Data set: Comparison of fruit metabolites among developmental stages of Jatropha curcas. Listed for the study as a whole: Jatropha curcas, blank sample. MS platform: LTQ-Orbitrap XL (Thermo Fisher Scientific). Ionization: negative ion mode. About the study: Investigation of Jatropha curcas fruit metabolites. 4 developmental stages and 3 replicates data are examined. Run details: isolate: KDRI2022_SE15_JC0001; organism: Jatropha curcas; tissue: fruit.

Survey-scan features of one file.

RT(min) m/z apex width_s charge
23.00 245.139 2.4e6 12 1
23.03 300.998 1.5e7 13 1
23.03 603.004 1.3e7 10 1
23.06 537.124 2.3e6 8 1
23.14 565.192 2.6e6 8 1
23.14 735.119 2.3e6 10 1
23.14 518.217 1.6e6 18 1
23.17 433.113 1.9e7 13 1
23.17 879.161 3.2e6 11 1
23.20 623.160 1.2e7 10 1
23.20 577.155 9.6e6 10 1
23.20 449.108 4.9e6 10 1
23.20 495.113 3.4e6 10 1
23.20 1011.276 1.8e6 10 1
23.42 477.103 7.6e6 9 1
23.45 583.108 2.7e6 10 1
23.65 507.113 1.6e6 9 1
23.76 447.092 2.5e7 10 1
23.76 895.192 2.5e6 7 1
23.82 663.118 4.5e6 10 1
23.82 573.124 1.4e6 10 1
23.88 455.212 4.6e6 9 1
23.94 477.103 2.1e6 9 1
23.97 921.098 9.4e6 12 1
24.02 415.102 5.7e6 9 1
24.08 455.212 7.6e6 9 1
24.08 409.207 1.4e6 7 1
24.11 431.097 3.3e6 11 1
24.14 183.030 1.5e6 16 1
24.20 335.040 4.4e6 14 1
24.26 979.067 1.7e6 10 1
24.32 441.152 1.8e6 10 1
24.32 625.145 1.3e6 10 1
24.34 405.176 3.5e7 10 1
24.34 811.358 1.3e7 8 1
24.34 303.050 5.2e6 12 1
24.34 709.233 4.5e6 8 1
24.34 754.285 1.9e6 10 1
24.40 583.108 1.3e6 9 1
24.49 755.108 6.7e6 9 1
24.63 663.119 1.7e6 9 1
24.69 263.019 1.6e6 11 1
24.75 785.119 1.5e6 9 1
24.78 339.217 3.6e6 11 1
24.81 347.170 1.6e6 9 1
25.25 243.123 2.5e6 9 1
25.34 463.254 5.2e6 11 1
25.43 815.129 4.8e6 9 1
25.49 475.217 5.6e6 9 1
25.52 515.248 4.7e6 9 1
25.55 445.076 2.6e6 9 1
25.69 179.056 2.1e6 127 -
25.72 493.227 1.2e7 10 1
25.72 415.102 7.0e6 9 1
25.75 345.170 1.8e6 10 1
25.87 551.103 1.6e7 12 1
25.87 1057.208 5.0e6 9 1
25.87 343.045 1.8e6 12 1
25.90 854.206 1.4e6 12 1
25.93 407.191 1.7e6 9 1
26.08 463.253 1.4e6 9 1
26.13 493.228 9.1e6 12 1
26.13 447.222 1.3e6 11 1
26.40 461.108 1.5e6 9 1
26.43 561.290 1.4e6 11 1
26.55 160.956 2.0e6 233 -
26.58 207.059 1.4e6 145 -
26.87 287.055 2.8e6 11 1
26.87 493.227 1.9e6 11 1
27.02 593.128 2.1e6 11 1
27.05 348.101 6.0e6 361 -
27.31 455.264 3.3e6 8 1
27.31 576.237 2.7e6 8 1
27.31 447.097 1.9e6 10 1
27.31 273.134 1.6e6 10 1
27.31 263.105 1.3e6 10 1
27.34 227.128 2.3e7 10 1
27.34 209.118 3.6e6 12 1
27.48 259.154 2.2e6 14 1
27.63 160.956 2.0e6 37 -
27.69 179.056 2.1e6 117 -
27.87 162.953 1.3e6 125 -
27.96 160.956 2.0e6 18 -
28.02 697.210 1.3e6 355 -
28.05 229.144 1.8e6 21 1
28.16 160.956 2.2e6 25 -
28.40 657.107 4.6e6 11 1
28.49 287.055 1.5e6 9 1
28.52 543.316 1.4e6 9 1
28.52 230.986 1.2e6 18 1
28.96 160.956 2.2e6 60 -
28.99 285.040 1.0e7 12 1
29.22 529.336 2.7e6 9 1
29.34 459.222 4.0e6 11 1
29.46 160.956 2.3e6 38 -
29.55 207.059 1.7e6 215 -
29.57 162.953 1.4e6 106 -
29.66 609.326 1.7e6 9 1
30.00 327.217 3.1e7 12 1
30.00 655.441 4.2e6 10 1
30.00 676.325 2.4e6 13 1
30.00 761.459 1.6e6 12 1
30.03 363.193 1.4e6 12 1
30.26 433.235 8.4e6 60 1
30.37 151.003 1.9e6 5 -
30.42 579.105 2.0e6 13 1
30.45 271.060 7.9e7 13 1
30.45 543.128 3.0e7 10 1
30.45 815.196 2.6e6 8 1
30.48 620.169 3.3e6 16 1
30.48 705.303 2.7e6 16 1
30.70 978.409 5.0e6 9 1
30.70 932.404 1.7e6 9 1
30.79 527.321 7.7e6 14 1
30.96 441.284 1.7e6 9 1
31.22 521.274 3.2e6 8 1
31.24 271.060 2.3e7 11 1
31.24 543.128 3.2e6 8 1
31.24 620.169 1.3e6 11 1
31.30 329.232 1.3e7 29 1
31.41 162.953 1.5e6 61 -
31.46 661.357 1.7e6 9 1
31.70 483.295 1.7e6 16 1
31.79 525.305 1.6e6 19 1
32.02 285.040 1.8e6 18 1
32.14 160.956 2.7e6 121 -
32.17 348.101 6.2e6 382 1
32.20 477.248 1.6e6 9 1
32.50 285.040 1.9e6 12 1
32.56 251.092 1.8e6 11 1
32.64 160.956 2.6e6 21 -
32.67 325.201 1.1e7 12 1
32.70 287.222 1.9e6 12 1
32.76 439.269 5.6e6 16 1
33.26 697.210 1.5e6 334 -
33.50 580.324 1.6e6 11 1
33.76 218.962 5.8e6 384 -
33.76 220.959 3.7e6 204 -
33.82 160.956 2.8e6 62 -
33.97 341.232 2.5e6 11 1
33.97 433.222 1.7e6 11 1
34.03 395.243 1.4e6 16 1
34.11 353.232 1.3e6 11 1
34.35 327.217 8.0e6 12 1
34.52 343.045 7.7e6 12 1
34.79 160.956 2.9e6 62 -
34.97 162.953 1.9e6 175 -
35.17 433.235 5.0e6 74 1
35.53 207.059 2.2e6 380 -
35.70 160.956 3.0e6 50 -
35.76 162.953 2.0e6 21 -
35.91 162.953 1.9e6 44 1
35.97 481.255 6.7e6 26 1
36.20 535.362 3.7e7 14 1
36.20 1025.727 6.5e6 10 1
36.20 838.466 2.3e6 14 1
36.20 709.326 1.6e6 12 1
36.29 309.206 1.8e6 12 1
36.38 307.191 2.1e6 14 1
36.41 721.363 2.3e7 13 1
36.41 1024.467 1.8e6 13 1
36.41 675.358 1.6e6 11 1
36.47 160.956 2.7e6 21 -
36.62 449.230 2.2e6 12 1
36.62 162.953 1.8e6 22 -
36.73 251.071 3.1e7 13 1
36.73 503.148 5.5e6 10 1
36.73 600.179 1.3e6 10 1
36.81 293.175 1.2e6 10 1
37.01 765.486 6.7e7 16 1
37.01 811.492 3.8e7 16 1
37.01 721.461 7.0e6 13 1
37.01 985.456 5.7e6 18 1
37.08 1114.596 3.6e6 22 1
37.14 721.364 3.8e6 9 1
37.14 828.482 1.6e6 27 1
37.17 801.463 7.0e6 14 1
37.29 257.175 5.0e6 11 1
37.40 309.206 1.1e7 14 1
37.43 160.956 3.1e6 23 -
37.43 162.953 2.0e6 30 -
37.67 348.101 5.7e6 551 1
37.87 474.261 3.3e6 11 1
38.02 162.953 2.0e6 32 -
38.17 309.206 5.0e6 12 1
38.17 518.251 2.1e6 12 1
38.31 160.956 3.3e6 74 -
38.31 162.953 2.0e6 58 -
38.37 445.235 2.4e6 28 1
38.58 723.379 2.8e6 12 1
38.61 593.271 2.0e7 14 1
38.63 309.206 2.6e6 12 1
38.78 160.956 3.1e6 7 -
38.78 505.279 1.8e6 16 1
38.92 160.956 3.1e6 14 -
39.01 447.237 1.4e6 14 1
39.10 160.956 3.2e6 12 -
39.25 311.222 7.4e6 10 1
39.42 343.167 1.7e6 12 1
39.48 693.326 1.9e6 21 -
